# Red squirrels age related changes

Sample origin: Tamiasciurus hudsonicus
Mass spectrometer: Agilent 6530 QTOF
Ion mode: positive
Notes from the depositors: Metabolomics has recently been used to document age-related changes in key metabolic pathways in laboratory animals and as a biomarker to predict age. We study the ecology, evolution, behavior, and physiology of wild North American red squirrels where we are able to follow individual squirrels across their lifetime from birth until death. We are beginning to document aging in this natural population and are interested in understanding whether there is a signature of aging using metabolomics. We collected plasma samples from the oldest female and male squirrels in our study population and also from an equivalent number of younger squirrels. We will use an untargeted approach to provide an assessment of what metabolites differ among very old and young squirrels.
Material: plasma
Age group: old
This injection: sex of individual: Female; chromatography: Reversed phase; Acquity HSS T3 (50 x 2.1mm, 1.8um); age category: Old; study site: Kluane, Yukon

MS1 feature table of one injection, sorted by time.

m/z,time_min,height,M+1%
544.435,23.25,3.8e3,-
477.360,23.25,3.3e3,-
518.327,23.25,3.1e3,-
953.742,23.25,2.8e3,-
796.550,23.26,1.5e4,53
802.569,23.26,3.3e3,-
815.569,23.27,8.2e3,-
756.551,23.27,3.5e3,63
525.381,23.27,3.4e3,-
391.319,23.27,3.1e3,-
758.561,23.27,2.9e3,-
774.569,23.27,1.9e4,51
457.331,23.27,9.9e3,34
182.969,23.27,6.7e3,-
569.388,23.27,5.7e3,42
483.347,23.27,4.1e3,-
345.280,23.28,1.6e4,-
788.559,23.28,5.6e3,49
363.301,23.28,4.6e3,-
133.930,23.28,4.2e3,-
435.345,23.28,4.0e3,-
433.267,23.30,5.9e3,-
383.399,23.30,3.6e3,-
675.678,23.31,1.1e4,51
864.711,23.31,5.1e3,-
538.390,23.31,4.7e3,-
143.030,23.31,3.8e3,-
619.307,23.31,3.0e3,-
704.559,23.31,2.9e3,-
408.245,23.32,1.3e4,28
349.243,23.32,1.1e4,26
602.420,23.32,7.8e3,-
687.556,23.32,7.1e3,53
392.240,23.32,6.0e3,-
898.773,23.32,4.8e3,-
924.753,23.32,4.2e3,-
409.325,23.32,3.7e3,-
910.739,23.32,3.3e3,-
695.445,23.32,3.2e3,-
647.510,23.32,3.1e3,48
451.339,23.32,2.8e3,-
613.436,23.32,2.8e3,-
614.375,23.32,8.5e3,-
929.733,23.32,6.3e3,53
873.762,23.32,5.8e3,-
875.768,23.32,5.8e3,-
882.750,23.32,4.0e3,-
615.386,23.32,3.6e3,-
401.342,23.33,1.4e4,34
630.367,23.33,1.1e4,34
553.407,23.33,6.0e3,38
928.750,23.33,5.7e3,-
849.692,23.33,3.6e3,79
407.322,23.33,3.3e3,-
428.772,23.33,3.1e3,-
861.683,23.33,3.0e3,-
423.323,23.34,7.2e3,-
802.577,23.34,3.6e3,-
519.370,23.34,2.8e3,-
192.117,23.35,8.9e3,-
730.490,23.35,2.8e3,-
305.019,23.35,2.8e3,-
794.541,23.36,4.3e3,55
708.465,23.37,4.5e3,-
664.438,23.37,9.0e3,65
315.245,23.37,6.8e3,-
686.448,23.37,6.4e3,79
289.253,23.37,5.9e3,-
427.764,23.37,4.8e3,60
421.325,23.37,3.1e3,-
661.959,23.37,2.8e3,91
642.424,23.38,1.2e4,65
639.947,23.38,3.7e3,93
620.413,23.39,1.3e4,65
293.245,23.39,5.4e3,-
617.932,23.39,4.6e3,67
857.753,23.39,3.9e3,-
469.345,23.39,3.6e3,50
448.356,23.39,3.4e3,-
290.238,23.40,1.7e4,37
271.263,23.40,1.6e4,20
155.111,23.40,1.6e4,19
598.398,23.40,1.4e4,63
196.136,23.40,8.8e3,26
459.348,23.40,6.8e3,54
310.751,23.40,6.8e3,50
425.367,23.40,5.1e3,-
820.564,23.40,4.7e3,51
599.499,23.40,4.5e3,-
595.919,23.40,4.1e3,84
337.270,23.40,4.1e3,-
789.607,23.40,3.9e3,62
468.340,23.40,3.1e3,66
518.335,23.40,3.0e3,-
576.388,23.41,1.1e4,61
573.904,23.41,3.9e3,77
551.893,23.41,2.9e3,77
971.781,23.41,2.8e3,83
554.373,23.42,9.4e3,56
797.555,23.42,4.8e3,-
718.505,23.42,4.7e3,-
720.567,23.42,3.1e3,-
866.594,23.42,2.9e3,-
532.363,23.43,6.8e3,61
720.558,23.43,3.3e3,36
997.701,23.43,3.3e3,62
788.586,23.43,2.8e3,-
776.581,23.44,6.8e3,-
510.850,23.44,4.7e3,59
842.593,23.45,1.1e4,56
419.317,23.45,7.4e3,31
488.336,23.45,6.9e3,64
447.349,23.45,6.6e3,-
466.327,23.45,6.1e3,-
909.685,23.45,4.7e3,-
910.703,23.45,3.0e3,-
443.313,23.45,2.9e3,-
874.780,23.46,7.5e3,-
929.725,23.46,5.7e3,53
927.714,23.46,5.6e3,-
167.010,23.46,5.1e3,-
875.765,23.46,4.9e3,-
900.744,23.46,4.2e3,-
861.683,23.46,4.1e3,-
923.734,23.46,4.1e3,-
687.568,23.46,3.8e3,-
866.611,23.46,3.7e3,-
666.619,23.46,3.5e3,52
814.574,23.46,3.4e3,-
907.737,23.46,3.4e3,-
766.521,23.46,3.2e3,64
864.581,23.46,3.1e3,-
847.678,23.46,3.0e3,-
906.748,23.46,2.9e3,-
143.029,23.47,4.2e3,-
822.577,23.47,6.6e3,46
821.596,23.47,6.1e3,-
844.606,23.47,4.4e3,-
841.593,23.47,3.0e3,-
661.531,23.48,9.6e3,47
363.290,23.48,8.4e3,31
787.613,23.48,4.0e3,61
778.576,23.48,2.8e3,-
798.566,23.49,1.5e4,56
742.507,23.49,9.3e3,44
691.538,23.49,5.4e3,50
733.546,23.49,5.3e3,69
405.337,23.49,3.6e3,-
845.622,23.49,3.6e3,-
496.344,23.49,2.9e3,-
319.261,23.50,8.7e3,-
469.353,23.50,3.2e3,-
541.355,23.51,1.9e4,35
594.451,23.51,1.3e4,39
464.385,23.51,6.2e3,57
265.251,23.51,5.6e3,-
689.523,23.51,4.5e3,43
645.493,23.52,5.0e3,45
423.346,23.52,4.7e3,-
503.373,23.52,3.8e3,-
525.363,23.52,1.3e4,30
347.295,23.52,8.6e3,29
801.589,23.52,4.8e3,-
758.566,23.52,3.2e3,-
369.278,23.53,8.2e3,-
557.440,23.54,5.6e3,33
517.361,23.54,3.6e3,-
129.978,23.54,2.9e3,-
513.414,23.55,5.4e3,-
815.624,23.55,3.1e3,-
569.389,23.55,3.1e3,-
669.473,23.56,5.2e3,44
737.580,23.56,4.6e3,48
455.318,23.57,6.8e3,34
845.662,23.57,4.6e3,-
185.989,23.57,4.3e3,-
585.384,23.57,4.2e3,-
425.361,23.57,4.1e3,-
608.467,23.57,3.6e3,45
381.337,23.57,2.8e3,-
717.556,23.58,6.4e3,54
907.747,23.58,4.5e3,52
687.550,23.59,5.4e3,52
784.584,23.59,5.2e3,50
951.738,23.59,4.7e3,83
959.710,23.59,4.0e3,-
882.755,23.59,3.9e3,56
907.738,23.59,3.6e3,65
188.979,23.59,3.5e3,-
421.334,23.59,3.4e3,44
135.926,23.59,2.9e3,-
912.692,23.60,5.0e3,-
155.003,23.60,3.7e3,-
925.755,23.61,9.3e3,-
928.759,23.61,7.8e3,81
957.724,23.61,7.1e3,-
927.730,23.61,6.4e3,-
271.680,23.61,5.6e3,30
147.953,23.61,4.2e3,-
547.337,23.61,4.1e3,-
840.587,23.61,3.9e3,66
825.596,23.61,3.5e3,-
251.166,23.61,2.9e3,-
947.736,23.62,1.1e4,64
707.570,23.62,6.9e3,46
875.768,23.62,6.3e3,43
861.692,23.62,5.7e3,-
723.507,23.62,4.7e3,63
463.378,23.62,3.8e3,46
756.559,23.62,3.4e3,58
864.692,23.62,3.1e3,-
144.970,23.62,3.3e3,-
729.557,23.63,7.1e3,53
139.984,23.63,3.3e3,-
595.425,23.63,3.2e3,-
801.666,23.64,1.3e4,-
425.342,23.64,5.3e3,-
385.347,23.64,4.7e3,-
182.631,23.64,4.2e3,-
655.493,23.64,4.0e3,47
775.578,23.64,3.5e3,-
185.109,23.64,3.4e3,-
567.371,23.65,4.5e3,44
340.357,23.65,3.8e3,-
679.547,23.65,3.4e3,-
845.630,23.65,3.0e3,-
894.725,23.65,2.8e3,-
323.295,23.66,6.5e3,29
694.506,23.66,5.1e3,56
181.125,23.66,4.7e3,-
555.406,23.66,3.3e3,-
697.527,23.67,1.4e4,48
357.251,23.67,7.6e3,43
451.289,23.67,5.4e3,-
351.259,23.67,3.5e3,-
705.557,23.67,1.1e4,48
603.543,23.67,7.0e3,42
413.270,23.67,2.9e3,-
796.554,23.68,5.7e3,51
891.709,23.68,3.9e3,-
748.550,23.68,3.6e3,-
122.977,23.68,2.9e3,-
749.544,23.68,2.8e3,-
734.568,23.69,4.0e3,47
862.691,23.69,3.7e3,-
141.960,23.70,1.5e4,-
174.958,23.70,8.5e3,-
182.970,23.70,8.1e3,-
138.972,23.70,4.4e3,-
555.373,23.71,1.4e4,33
127.957,23.71,1.2e4,-
517.388,23.71,3.9e3,39
214.988,23.71,3.4e3,-
144.065,23.71,3.0e3,-
140.995,23.72,1.8e4,-
133.930,23.72,4.4e3,-
630.451,23.72,4.1e3,-
539.377,23.72,9.0e3,32
169.984,23.72,7.4e3,-
926.749,23.72,7.1e3,-
952.756,23.72,3.6e3,-
876.749,23.72,2.8e3,-
872.772,23.73,1.6e4,-
873.760,23.73,1.2e4,-
874.776,23.73,1.0e4,-
925.768,23.73,8.2e3,-
927.741,23.73,5.0e3,-
953.746,23.73,4.3e3,-
719.571,23.73,3.5e3,-
437.360,23.73,3.1e3,-
924.794,23.74,8.0e3,-
740.565,23.74,4.3e3,59
205.988,23.74,4.1e3,-
116.986,23.75,7.6e3,-
581.453,23.75,5.0e3,37
728.534,23.75,3.6e3,57
720.525,23.76,1.1e4,-
370.349,23.76,4.8e3,-
750.545,23.76,4.7e3,49
98.962,23.76,4.5e3,-
187.983,23.76,3.1e3,-
370.256,23.77,1.6e4,49
824.581,23.77,9.1e3,-
825.595,23.77,4.5e3,-
380.244,23.77,4.3e3,-
634.479,23.77,3.5e3,43
370.258,23.77,1.6e4,51
379.244,23.77,6.3e3,54
846.588,23.77,3.5e3,-
848.583,23.77,3.3e3,-
822.564,23.78,9.5e3,-
492.408,23.78,6.1e3,28
475.377,23.78,4.4e3,-
520.439,23.78,4.2e3,46
636.455,23.78,2.9e3,-
971.736,23.78,2.8e3,70
142.991,23.79,7.8e3,-
167.010,23.79,6.6e3,-
863.694,23.79,3.9e3,-
884.607,23.79,3.7e3,-
650.510,23.79,3.5e3,46
774.566,23.80,1.9e4,51
173.962,23.80,8.9e3,-
929.741,23.80,5.0e3,-
910.776,23.80,4.1e3,-
743.567,23.81,9.7e3,50
101.965,23.81,8.1e3,-
625.413,23.81,7.1e3,-
176.953,23.81,5.1e3,-
956.766,23.81,3.0e3,-
290.927,23.81,2.9e3,-
110.009,23.81,2.9e3,-
159.982,23.82,7.5e3,19
955.748,23.82,4.4e3,-
113.976,23.82,3.8e3,-
954.753,23.82,3.0e3,-
185.113,23.82,2.9e3,-
916.717,23.82,4.8e3,-
126.987,23.82,4.5e3,-
930.743,23.82,3.6e3,-
923.744,23.82,3.3e3,-
865.690,23.82,2.9e3,-
892.711,23.82,2.9e3,-
849.693,23.83,8.2e3,-
731.571,23.83,8.1e3,57
738.546,23.83,4.9e3,66
862.687,23.83,3.5e3,-
653.477,23.83,3.3e3,65
865.677,23.83,2.8e3,-
900.719,23.84,1.5e4,-
677.560,23.84,1.1e4,53
704.533,23.84,7.7e3,-
485.359,23.84,3.7e3,-
776.566,23.85,9.2e3,-
826.601,23.85,6.4e3,64
912.694,23.85,5.7e3,64
787.596,23.85,3.7e3,-
799.564,23.85,3.4e3,-
699.556,23.85,2.8e3,-
625.909,23.86,1.6e4,84
855.744,23.86,1.0e4,69
451.286,23.86,9.2e3,64
599.502,23.86,7.7e3,47
601.516,23.86,5.7e3,36
891.710,23.86,4.7e3,-
577.517,23.86,4.7e3,47
894.738,23.86,4.5e3,-
605.400,23.86,4.2e3,97
792.552,23.86,3.8e3,-
430.773,23.86,3.7e3,-
788.587,23.86,3.7e3,-
575.498,23.86,3.6e3,57
797.560,23.86,3.2e3,-
733.554,23.86,2.9e3,-
801.037,23.87,1.8e4,30
803.555,23.87,1.7e4,-
809.528,23.87,1.4e4,79
413.268,23.87,1.3e4,30
634.897,23.87,1.2e4,84
568.383,23.87,8.9e3,74
741.552,23.87,8.4e3,-
762.559,23.87,8.2e3,-
279.159,23.87,7.9e3,-
460.273,23.87,7.4e3,47
809.026,23.87,6.7e3,-
708.531,23.87,6.6e3,57
811.026,23.87,6.6e3,-
71.086,23.87,6.5e3,-
431.352,23.87,6.2e3,-
769.523,23.87,5.9e3,75
851.705,23.87,5.8e3,-
802.580,23.87,5.4e3,-
666.620,23.87,5.3e3,46
806.547,23.87,5.2e3,-
57.070,23.87,5.0e3,-
893.715,23.87,4.1e3,-
812.595,23.87,4.1e3,60
461.270,23.87,4.0e3,-
793.546,23.87,3.8e3,-
773.534,23.87,3.7e3,-
804.116,23.87,3.6e3,-
783.529,23.87,3.4e3,-
714.542,23.87,3.1e3,42
866.530,23.87,3.1e3,-
475.239,23.87,2.8e3,-
770.037,23.87,2.8e3,-
786.587,23.87,4.8e3,-
657.505,23.87,3.5e3,50
791.539,23.87,3.0e3,-
828.567,23.88,1.1e4,59
481.368,23.88,1.0e4,40
559.400,23.88,7.6e3,75
676.532,23.88,4.2e3,-
766.539,23.88,3.7e3,-
449.365,23.88,3.0e3,-
727.574,23.89,1.0e4,-
384.776,23.89,5.5e3,-
364.260,23.89,5.3e3,49
276.659,23.89,2.9e3,-
488.318,23.90,6.5e3,57
